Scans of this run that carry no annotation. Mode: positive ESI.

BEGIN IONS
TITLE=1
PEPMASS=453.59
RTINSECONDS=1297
241.23 9
271.45 7
307.52 9
337.49 22
347.35 8
351.28 12
365.31 13
369.38 17
381.54 15
383.59 11
395.62 9
417.57 16
425.57 8
435.41 100
END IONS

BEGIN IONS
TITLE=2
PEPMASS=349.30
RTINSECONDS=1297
157.09 2
208.09 2
209.15 3
239.24 2
261.26 3
265.23 4
275.21 2
279.48 4
293.44 2
313.44 3
317.26 100
319.21 3
331.29 23
349.39 15
END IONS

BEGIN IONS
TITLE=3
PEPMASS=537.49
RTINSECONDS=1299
184.99 30
202.89 77
259.13 86
357.38 11
375.36 94
429.50 8
455.77 7
477.55 100
479.43 13
481.35 13
491.44 8
505.44 6
519.48 46
537.62 18
END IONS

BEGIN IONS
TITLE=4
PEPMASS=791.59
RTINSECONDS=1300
417.52 5
435.44 12
495.58 5
535.52 10
727.67 5
728.65 53
729.69 40
731.65 13
745.81 8
746.71 74
747.67 49
769.75 5
772.64 100
773.61 66
END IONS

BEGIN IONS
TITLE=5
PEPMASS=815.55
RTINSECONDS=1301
493.45 11
511.68 8
521.49 11
535.52 9
667.64 36
711.71 10
726.52 18
727.64 100
755.52 15
770.88 55
771.66 77
792.69 12
793.30 21
797.59 8
END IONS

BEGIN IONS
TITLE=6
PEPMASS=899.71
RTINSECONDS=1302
535.62 2
577.69 2
595.67 3
691.73 5
709.66 3
741.68 1
751.71 26
769.66 5
785.68 2
795.74 19
811.68 90
813.63 3
839.63 14
855.61 100
END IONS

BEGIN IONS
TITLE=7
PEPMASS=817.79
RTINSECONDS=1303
435.51 34
453.45 25
495.64 9
523.44 8
668.72 7
669.67 28
713.68 11
727.62 7
728.72 9
729.61 70
757.56 100
772.97 7
773.65 61
799.60 17
END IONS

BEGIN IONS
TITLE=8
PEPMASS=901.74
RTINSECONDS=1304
693.71 3
752.66 4
753.67 22
771.78 4
796.82 3
797.67 16
811.64 6
812.82 8
813.68 79
815.58 3
841.62 13
855.70 3
857.55 100
883.58 4
END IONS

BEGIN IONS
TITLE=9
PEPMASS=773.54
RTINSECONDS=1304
433.50 12
435.42 9
451.43 14
669.64 7
685.58 26
694.54 7
695.58 9
701.60 7
712.72 10
713.64 36
728.59 29
729.62 100
754.53 19
755.68 35
END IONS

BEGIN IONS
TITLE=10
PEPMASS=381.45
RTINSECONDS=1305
171.10 17
209.00 37
211.32 17
213.34 23
239.17 19
253.43 18
271.29 17
281.21 39
294.32 17
311.24 16
321.29 24
345.35 15
351.43 40
363.48 100
END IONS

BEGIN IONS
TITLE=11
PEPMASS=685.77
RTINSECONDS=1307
207.12 2
433.57 3
441.44 14
449.55 2
451.51 3
553.65 2
569.45 2
607.57 10
613.51 100
614.56 16
625.57 57
626.68 4
655.34 4
667.59 41
END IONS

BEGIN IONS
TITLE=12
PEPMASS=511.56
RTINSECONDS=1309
361.42 2
379.42 3
395.43 100
396.43 3
397.38 3
411.42 3
415.46 2
433.43 7
437.32 1
451.52 14
452.45 2
453.49 3
493.53 31
511.54 14
END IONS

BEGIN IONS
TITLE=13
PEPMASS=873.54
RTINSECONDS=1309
536.72 4
551.58 26
569.59 100
707.61 4
725.67 10
743.70 4
767.67 20
769.68 4
785.63 35
787.67 3
811.66 40
813.69 4
829.60 63
855.57 76
END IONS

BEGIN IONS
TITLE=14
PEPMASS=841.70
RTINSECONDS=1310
519.57 8
537.60 11
623.60 2
651.69 3
693.76 12
711.76 9
727.66 4
737.60 26
753.66 50
755.64 11
781.56 24
797.58 100
823.69 8
841.83 4
END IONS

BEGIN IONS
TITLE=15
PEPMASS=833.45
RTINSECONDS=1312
451.47 19
621.68 17
755.66 17
770.69 27
771.58 22
772.66 19
773.68 26
788.60 100
789.59 63
800.64 21
801.75 29
811.43 25
814.60 72
815.67 75
END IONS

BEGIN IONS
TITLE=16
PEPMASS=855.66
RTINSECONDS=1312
551.50 11
647.72 1
707.66 10
725.65 4
751.63 3
752.62 1
767.64 68
769.59 3
793.58 1
795.67 8
796.64 2
811.65 100
837.56 5
840.54 1
END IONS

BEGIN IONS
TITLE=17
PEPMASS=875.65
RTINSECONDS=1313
552.52 10
553.65 15
569.56 30
570.62 42
571.57 55
727.70 11
769.68 23
786.85 12
787.70 43
813.69 47
830.82 19
831.65 71
856.58 9
857.62 100
END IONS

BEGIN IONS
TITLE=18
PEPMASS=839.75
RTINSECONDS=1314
475.52 8
535.60 79
631.60 10
649.60 6
681.57 4
691.62 45
709.63 14
725.64 6
735.62 33
751.68 75
753.50 6
779.60 24
795.54 100
821.72 6
END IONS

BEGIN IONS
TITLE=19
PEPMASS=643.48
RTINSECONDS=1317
257.27 3
359.36 5
377.53 5
397.37 6
415.46 20
433.46 34
451.38 40
475.54 24
493.38 26
511.43 7
529.42 3
565.49 14
583.49 100
625.48 74
END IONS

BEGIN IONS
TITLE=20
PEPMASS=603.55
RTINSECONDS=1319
253.23 47
271.20 56
289.29 41
347.39 27
363.44 28
365.41 64
381.36 36
383.40 45
399.54 16
417.48 19
435.54 100
453.50 83
471.41 37
585.54 42
END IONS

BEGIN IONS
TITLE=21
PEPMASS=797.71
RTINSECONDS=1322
475.56 1
493.46 12
649.59 6
667.59 1
691.62 5
693.63 1
709.59 72
711.73 3
737.46 2
753.57 100
779.73 1
797.74 6
END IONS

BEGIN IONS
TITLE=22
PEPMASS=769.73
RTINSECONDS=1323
491.43 10
509.55 5
551.44 56
647.55 2
649.64 3
651.64 2
655.62 3
665.51 14
691.56 10
707.62 3
709.60 100
710.61 4
725.52 23
751.64 21
END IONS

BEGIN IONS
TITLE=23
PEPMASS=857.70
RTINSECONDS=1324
535.60 4
553.67 4
649.66 1
709.66 13
727.70 3
753.67 5
769.64 83
771.69 3
779.66 1
796.88 1
797.65 6
813.65 100
835.69 2
839.61 6
END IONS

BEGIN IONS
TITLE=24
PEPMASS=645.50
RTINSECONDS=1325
361.40 3
379.32 3
381.39 3
399.39 10
407.60 3
417.56 28
435.42 58
453.42 26
477.55 10
495.39 26
531.54 4
567.56 14
585.59 100
627.54 9
END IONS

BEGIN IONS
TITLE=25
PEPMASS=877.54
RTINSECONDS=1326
435.48 8
535.46 8
770.68 10
771.65 8
787.87 7
788.72 32
789.69 23
814.74 23
815.69 18
817.50 18
832.69 45
833.67 36
858.60 100
859.62 74
END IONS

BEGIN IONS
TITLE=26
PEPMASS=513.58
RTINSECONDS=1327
159.19 4
339.39 5
345.33 5
399.42 11
413.43 6
417.55 8
435.51 22
453.46 23
454.58 24
455.48 100
469.44 5
481.50 9
483.46 9
495.49 56
END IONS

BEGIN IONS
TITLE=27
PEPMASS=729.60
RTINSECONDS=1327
397.36 9
415.46 14
433.45 48
451.44 100
493.58 6
511.54 7
547.52 5
651.54 23
667.61 5
669.48 85
684.51 9
685.64 20
710.77 6
711.56 50
END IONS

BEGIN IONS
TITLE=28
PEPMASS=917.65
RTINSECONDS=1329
535.69 2
595.64 2
709.68 4
751.68 2
769.66 13
787.66 2
795.71 2
813.69 3
829.64 91
831.81 2
839.63 4
855.64 3
873.69 100
899.61 9
END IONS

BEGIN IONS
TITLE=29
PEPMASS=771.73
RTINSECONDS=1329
517.63 2
535.68 1
552.59 1
553.68 2
649.69 3
667.73 4
693.62 25
709.65 6
710.59 3
711.63 13
726.57 1
727.63 10
753.54 100
END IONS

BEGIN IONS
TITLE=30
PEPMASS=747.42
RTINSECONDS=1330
418.56 16
435.60 9
436.59 10
451.50 10
632.61 8
633.52 9
661.66 10
668.89 16
669.60 51
686.61 92
687.55 100
703.52 9
728.62 68
729.65 38
END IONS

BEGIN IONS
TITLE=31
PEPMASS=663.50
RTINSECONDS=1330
269.29 2
289.29 2
417.52 6
435.33 12
453.38 11
549.38 8
567.54 9
575.48 2
585.39 52
603.48 100
619.62 2
631.62 2
633.44 2
645.63 10
END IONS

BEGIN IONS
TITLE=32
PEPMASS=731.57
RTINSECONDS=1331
381.49 1
399.48 4
417.41 6
435.51 15
453.46 50
495.58 1
599.52 2
617.52 2
627.67 3
653.50 10
671.50 100
687.64 2
712.80 2
713.54 10
END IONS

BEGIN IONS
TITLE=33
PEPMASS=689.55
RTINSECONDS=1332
200.98 14
219.09 19
253.30 13
271.38 12
347.44 7
363.39 8
365.47 13
383.29 9
417.39 7
435.45 38
453.48 29
471.60 7
670.57 99
671.62 100
END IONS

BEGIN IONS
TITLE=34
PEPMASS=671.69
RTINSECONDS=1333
201.07 16
219.13 9
247.27 19
253.23 8
347.43 8
365.41 11
417.45 15
435.49 100
453.41 44
563.52 8
595.59 16
611.54 12
627.58 20
653.57 29
END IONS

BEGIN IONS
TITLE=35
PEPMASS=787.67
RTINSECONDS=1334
551.62 2
569.55 3
625.67 1
665.74 5
683.55 18
685.68 2
701.61 4
709.51 1
725.60 25
726.59 2
727.65 5
742.50 1
743.63 55
769.63 100
END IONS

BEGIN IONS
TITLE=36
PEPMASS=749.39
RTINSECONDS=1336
435.41 9
452.34 8
453.47 9
470.41 12
653.63 9
662.61 9
670.44 55
671.57 29
688.37 100
689.44 33
726.79 7
727.71 12
730.59 14
731.48 19
END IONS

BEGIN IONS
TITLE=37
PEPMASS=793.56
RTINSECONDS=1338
461.66 1
667.57 85
689.64 2
707.61 100
725.66 20
733.69 2
741.37 2
747.40 2
749.47 96
763.35 2
771.03 7
771.64 7
772.58 2
775.69 1
END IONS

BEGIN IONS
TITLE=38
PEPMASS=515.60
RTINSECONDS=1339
299.16 3
415.55 7
417.25 3
431.50 5
439.48 11
440.59 26
441.52 100
442.58 5
455.62 4
471.52 5
483.64 4
485.53 9
497.58 80
515.45 14
END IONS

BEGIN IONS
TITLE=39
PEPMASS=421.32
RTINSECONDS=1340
190.19 10
221.96 100
222.94 14
227.14 8
248.05 62
297.61 8
307.30 12
347.40 45
348.28 7
361.34 33
376.75 11
389.38 13
403.64 33
413.26 9
END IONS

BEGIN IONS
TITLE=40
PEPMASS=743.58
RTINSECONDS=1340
415.51 5
433.60 9
493.57 9
585.52 18
607.60 13
624.71 7
625.65 35
629.57 65
639.60 19
651.53 56
683.57 100
699.65 68
711.44 16
725.62 53
END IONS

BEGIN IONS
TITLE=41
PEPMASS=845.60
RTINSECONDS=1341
267.24 4
535.58 10
541.37 16
595.55 7
667.64 23
713.60 36
727.59 26
767.64 26
785.61 100
786.59 5
787.61 7
801.68 8
826.98 5
827.73 11
END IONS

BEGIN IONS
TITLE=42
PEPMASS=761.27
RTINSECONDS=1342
438.59 10
467.43 12
535.38 10
670.52 19
671.62 16
699.99 11
700.84 13
701.68 41
702.68 20
716.77 30
717.63 15
729.76 16
742.61 100
743.67 66
END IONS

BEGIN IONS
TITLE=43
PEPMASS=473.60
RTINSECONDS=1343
293.62 8
319.13 14
345.41 5
371.43 4
381.72 5
399.48 11
417.39 14
423.44 4
437.46 4
443.28 12
444.58 10
445.52 13
455.45 100
473.57 16
END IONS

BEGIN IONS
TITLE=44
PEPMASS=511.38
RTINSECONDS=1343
247.41 6
415.48 6
423.49 7
433.37 5
438.13 5
443.05 8
451.27 16
453.53 20
467.46 24
468.56 12
475.59 6
481.24 6
493.48 100
511.62 20
END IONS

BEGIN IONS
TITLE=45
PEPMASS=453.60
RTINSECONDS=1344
247.50 14
349.49 13
363.56 13
365.30 14
369.27 12
381.51 12
391.49 11
393.50 14
399.43 14
409.44 18
417.49 33
423.41 18
425.38 46
435.52 100
END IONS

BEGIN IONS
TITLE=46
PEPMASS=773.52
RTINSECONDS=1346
651.67 3
669.62 4
693.57 1
694.72 2
695.58 20
711.67 7
713.63 7
729.70 11
753.61 1
755.61 100
END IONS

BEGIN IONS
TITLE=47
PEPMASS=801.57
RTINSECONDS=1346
550.63 2
565.59 36
583.52 77
679.72 3
697.60 6
715.74 2
723.54 2
739.65 48
741.64 3
756.73 3
757.68 66
783.56 100
END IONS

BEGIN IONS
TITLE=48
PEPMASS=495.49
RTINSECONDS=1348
311.34 10
353.56 9
355.21 9
381.56 30
393.38 16
417.44 22
435.48 32
447.69 11
451.53 16
452.60 9
459.46 13
463.40 10
465.59 15
477.52 100
END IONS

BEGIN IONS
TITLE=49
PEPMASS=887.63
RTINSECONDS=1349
536.60 5
551.64 24
569.56 60
725.61 14
743.68 24
783.63 7
793.65 7
799.69 3
801.75 6
811.58 17
825.65 43
827.68 4
843.62 100
869.63 86
END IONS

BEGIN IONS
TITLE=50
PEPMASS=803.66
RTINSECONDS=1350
567.69 1
584.74 2
585.72 1
681.78 2
699.74 2
741.71 61
759.64 60
785.56 100
END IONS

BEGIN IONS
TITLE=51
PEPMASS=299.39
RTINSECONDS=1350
150.98 12
173.01 10
178.87 8
187.31 7
197.16 9
203.04 9
229.24 5
233.24 9
253.33 12
263.05 6
268.41 9
281.31 52
282.36 15
299.30 100
END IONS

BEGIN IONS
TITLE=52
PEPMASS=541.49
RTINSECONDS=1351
411.35 100
478.92 1
481.45 1
509.55 29
510.54 3
511.61 4
522.65 1
523.65 8
541.54 22
END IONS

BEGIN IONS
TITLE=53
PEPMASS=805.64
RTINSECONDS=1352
683.73 2
701.59 2
741.71 3
743.64 64
759.72 2
761.57 67
778.73 1
783.95 2
785.62 2
787.62 100
END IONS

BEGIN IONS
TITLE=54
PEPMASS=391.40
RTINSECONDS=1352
211.02 2
223.35 3
250.89 2
293.25 2
315.26 2
317.29 100
331.38 5
333.43 3
345.47 3
347.34 5
359.25 25
373.34 42
381.57 2
391.41 4
END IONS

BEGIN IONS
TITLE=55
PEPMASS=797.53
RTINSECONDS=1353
239.11 4
475.56 6
493.52 70
649.61 15
667.69 8
691.64 6
709.71 57
711.62 6
736.69 4
737.73 8
753.59 100
779.04 4
779.73 25
797.77 32
END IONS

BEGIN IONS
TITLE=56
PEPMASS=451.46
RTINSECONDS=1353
289.05 6
293.44 6
321.43 9
367.32 20
377.36 13
381.19 10
389.57 10
391.42 13
393.35 9
405.42 12
407.50 6
415.36 9
423.61 8
433.42 100
END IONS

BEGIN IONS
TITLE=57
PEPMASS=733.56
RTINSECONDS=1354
417.49 7
418.51 8
419.42 11
435.52 13
436.41 17
437.51 20
455.48 11
497.46 10
647.62 17
655.58 11
671.57 7
672.98 55
673.71 100
715.55 26
END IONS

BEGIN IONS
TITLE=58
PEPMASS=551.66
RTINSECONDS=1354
393.38 40
394.47 2
437.45 1
481.51 2
491.53 100
492.45 1
507.56 1
519.54 1
521.45 4
533.56 13
534.47 1
536.51 12
551.58 2
END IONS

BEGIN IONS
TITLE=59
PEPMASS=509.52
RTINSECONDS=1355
395.37 22
409.35 8
423.30 8
437.50 11
439.41 12
442.01 10
451.48 8
463.46 7
465.35 10
477.49 100
479.49 56
491.60 80
494.49 31
509.48 44
END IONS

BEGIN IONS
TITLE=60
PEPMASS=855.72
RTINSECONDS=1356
473.48 3
491.57 11
533.59 13
551.59 34
689.68 3
707.76 16
749.59 24
751.60 58
767.62 23
769.66 6
793.61 35
795.54 100
811.57 87
837.56 89
END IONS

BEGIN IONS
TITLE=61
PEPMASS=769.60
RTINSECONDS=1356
491.55 3
515.55 2
533.52 19
551.56 45
605.60 6
647.54 2
655.64 2
665.59 53
683.53 7
691.64 2
707.64 26
709.58 48
725.60 97
751.56 100
END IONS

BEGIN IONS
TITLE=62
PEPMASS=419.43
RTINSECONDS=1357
253.04 4
293.30 7
306.97 11
307.64 6
319.35 32
327.37 3
333.46 7
345.37 5
349.42 7
373.48 6
375.45 9
377.50 9
401.48 100
419.61 14
END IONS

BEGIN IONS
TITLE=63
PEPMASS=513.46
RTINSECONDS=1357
259.15 2
381.33 3
399.50 5
417.36 9
434.46 2
435.49 28
439.38 100
440.38 2
452.83 4
453.51 20
457.89 2
477.37 2
495.54 55
496.59 2
END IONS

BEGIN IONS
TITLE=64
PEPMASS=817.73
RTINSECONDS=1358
425.42 8
435.48 7
507.39 34
513.43 7
523.43 100
535.61 68
551.57 18
705.68 6
719.66 14
747.68 12
755.74 6
757.57 49
773.71 17
799.65 34
END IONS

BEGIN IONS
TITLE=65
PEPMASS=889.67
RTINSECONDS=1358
553.52 2
571.71 2
667.60 1
727.66 1
745.66 3
767.69 1
785.60 7
801.74 2
803.68 3
813.76 2
827.64 24
829.70 2
845.65 74
871.67 100
END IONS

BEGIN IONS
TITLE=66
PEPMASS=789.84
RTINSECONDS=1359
551.61 4
571.58 5
659.52 5
663.60 8
683.69 8
685.67 11
703.60 13
727.56 20
729.67 4
730.60 4
745.65 100
746.61 8
771.56 61
789.60 7
END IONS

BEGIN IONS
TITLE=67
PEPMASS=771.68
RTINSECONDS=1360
535.66 5
552.58 3
553.55 6
649.60 3
666.76 3
667.67 16
685.63 3
693.58 5
709.62 29
710.60 5
711.60 23
726.89 9
727.62 53
753.57 100
END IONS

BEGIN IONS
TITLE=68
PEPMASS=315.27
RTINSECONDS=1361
104.04 19
118.71 11
163.20 73
170.03 18
204.02 19
247.28 13
259.23 52
269.25 79
272.16 13
273.45 42
279.26 13
285.04 24
287.48 41
297.28 100
END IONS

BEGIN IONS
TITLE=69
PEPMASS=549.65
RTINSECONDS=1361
265.18 37
321.37 25
391.36 14
465.70 17
489.45 100
490.56 15
491.45 19
493.48 14
513.50 19
521.26 13
531.46 97
532.63 17
534.59 30
549.56 30
END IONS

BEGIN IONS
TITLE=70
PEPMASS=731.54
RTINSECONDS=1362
381.46 8
399.54 16
417.39 26
435.52 52
453.40 58
477.47 6
495.35 14
513.52 4
617.48 7
653.59 26
671.63 100
687.62 6
712.63 16
713.72 23
END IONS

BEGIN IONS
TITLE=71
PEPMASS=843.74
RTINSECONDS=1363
331.29 4
465.43 6
535.48 100
536.63 4
549.47 84
681.55 4
739.75 3
755.67 4
773.67 9
783.56 11
797.66 3
799.59 15
825.61 51
843.76 70
END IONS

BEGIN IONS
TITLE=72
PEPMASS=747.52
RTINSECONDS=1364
397.50 12
415.41 9
433.47 22
451.55 29
469.45 17
613.72 7
633.52 30
651.64 18
665.52 11
669.40 100
687.45 96
725.67 5
728.64 39
729.59 48
END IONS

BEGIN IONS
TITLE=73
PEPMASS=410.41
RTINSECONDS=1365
191.17 28
237.27 22
274.04 15
295.19 24
333.73 16
351.39 21
360.57 54
362.42 28
378.38 100
379.32 20
380.25 22
391.42 16
392.31 27
410.56 46
END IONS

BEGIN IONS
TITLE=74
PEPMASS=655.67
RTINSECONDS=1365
375.47 8
491.50 10
505.52 45
506.53 10
523.59 47
524.75 19
525.52 100
526.60 17
565.55 12
623.57 7
625.59 22
637.67 10
640.57 34
655.64 8
END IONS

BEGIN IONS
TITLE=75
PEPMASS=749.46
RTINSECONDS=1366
417.45 30
435.47 50
453.44 50
653.53 54
663.75 16
670.79 23
671.57 85
688.93 24
689.58 100
705.69 21
727.02 27
730.56 27
731.59 63
740.29 20
END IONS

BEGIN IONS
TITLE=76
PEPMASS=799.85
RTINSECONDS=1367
495.62 2
651.77 2
669.62 1
693.74 2
695.64 3
711.56 11
713.71 2
737.75 2
739.68 5
755.63 31
756.77 1
767.64 3
781.68 13
799.81 100
END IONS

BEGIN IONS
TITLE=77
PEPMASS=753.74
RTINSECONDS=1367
535.54 7
613.61 1
649.67 3
667.62 1
693.49 1
709.62 16
753.73 100
END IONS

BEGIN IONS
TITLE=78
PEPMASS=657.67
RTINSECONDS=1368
493.50 100
506.67 15
507.51 35
524.54 14
525.48 50
526.49 37
527.48 76
528.59 8
567.70 9
625.60 13
627.53 29
639.48 23
642.57 32
657.61 38
END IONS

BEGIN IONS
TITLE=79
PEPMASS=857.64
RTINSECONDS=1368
517.57 2
535.58 3
691.63 1
709.63 2
751.64 5
753.66 3
769.68 6
771.69 1
795.72 18
797.61 8
799.88 1
813.61 19
835.29 1
839.58 100
END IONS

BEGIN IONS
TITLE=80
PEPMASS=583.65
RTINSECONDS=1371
309.30 6
387.56 5
405.46 21
415.53 21
423.45 16
433.44 100
449.42 6
450.46 18
451.51 72
523.50 13
525.49 4
551.55 5
555.63 38
565.50 39
END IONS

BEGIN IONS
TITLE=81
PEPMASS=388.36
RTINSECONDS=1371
119.05 10
201.05 8
213.32 12
269.39 7
291.33 15
296.54 100
316.28 9
318.07 12
342.52 17
356.48 23
360.39 14
369.49 17
370.32 22
388.54 58
END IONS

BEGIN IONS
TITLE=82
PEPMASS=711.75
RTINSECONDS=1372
377.33 2
415.52 20
433.42 19
451.52 2
475.46 10
493.57 6
607.63 28
625.68 2
649.64 2
651.61 100
667.57 81
669.58 2
693.63 14
711.60 47
END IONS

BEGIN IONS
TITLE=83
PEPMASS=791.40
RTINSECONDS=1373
607.57 2
665.56 58
705.53 100
725.67 3
727.85 3
728.66 3
731.68 2
739.33 5
747.49 97
761.65 2
768.77 3
769.62 5
772.73 6
773.72 4
END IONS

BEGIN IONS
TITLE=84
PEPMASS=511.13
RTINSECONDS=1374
181.04 3
397.36 3
424.49 2
437.08 3
442.56 5
451.33 19
452.36 4
453.49 6
474.30 5
479.55 3
480.41 5
481.60 4
492.61 24
493.53 100
END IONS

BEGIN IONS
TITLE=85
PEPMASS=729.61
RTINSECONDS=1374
267.26 6
415.43 9
433.47 19
451.54 19
493.49 14
597.56 20
611.62 7
625.62 15
651.61 21
669.54 100
670.54 6
671.69 6
685.62 44
711.53 79
END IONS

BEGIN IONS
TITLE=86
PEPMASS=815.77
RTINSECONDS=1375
507.41 67
521.53 18
535.50 16
549.48 32
727.67 21
729.54 37
753.52 15
755.74 99
771.65 64
772.71 16
797.67 100
806.16 12
807.00 16
815.83 49
END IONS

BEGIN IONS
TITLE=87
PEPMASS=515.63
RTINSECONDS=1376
415.49 4
439.41 5
441.01 18
441.63 23
453.47 5
455.36 11
471.54 8
479.70 5
483.25 13
485.40 4
497.48 100
498.56 4
500.57 5
515.39 10
END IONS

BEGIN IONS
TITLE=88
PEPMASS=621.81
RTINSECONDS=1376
365.39 2
425.48 2
485.45 2
517.56 1
519.14 1
560.86 1
561.48 15
562.51 6
563.63 1
576.53 1
589.49 1
603.54 5
604.52 1
621.55 100
END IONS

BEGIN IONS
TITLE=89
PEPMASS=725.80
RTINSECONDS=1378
489.57 2
507.47 8
508.68 2
591.37 2
621.57 10
639.63 8
647.54 3
665.59 51
667.65 8
681.55 100
682.60 9
707.55 53
720.94 3
725.76 4
END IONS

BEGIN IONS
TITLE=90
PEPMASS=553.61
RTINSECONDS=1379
475.59 3
483.50 1
493.52 100
494.53 16
507.49 2
523.46 10
524.50 2
535.60 16
536.70 3
553.49 16
END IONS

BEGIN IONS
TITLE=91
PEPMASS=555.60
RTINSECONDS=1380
393.43 2
423.40 5
451.45 2
469.57 1
477.62 3
494.65 3
495.56 26
496.54 2
509.49 100
510.54 13
511.54 1
525.45 2
537.51 7
555.61 3
END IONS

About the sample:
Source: Actaea racemosa
MS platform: LTQ XL
Sample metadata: material: seed extract
Project: Analysis of botanicals and botanical supplements by LC-MS/MS-based molecular networking: approaches for annotating plant metabolites and authentication
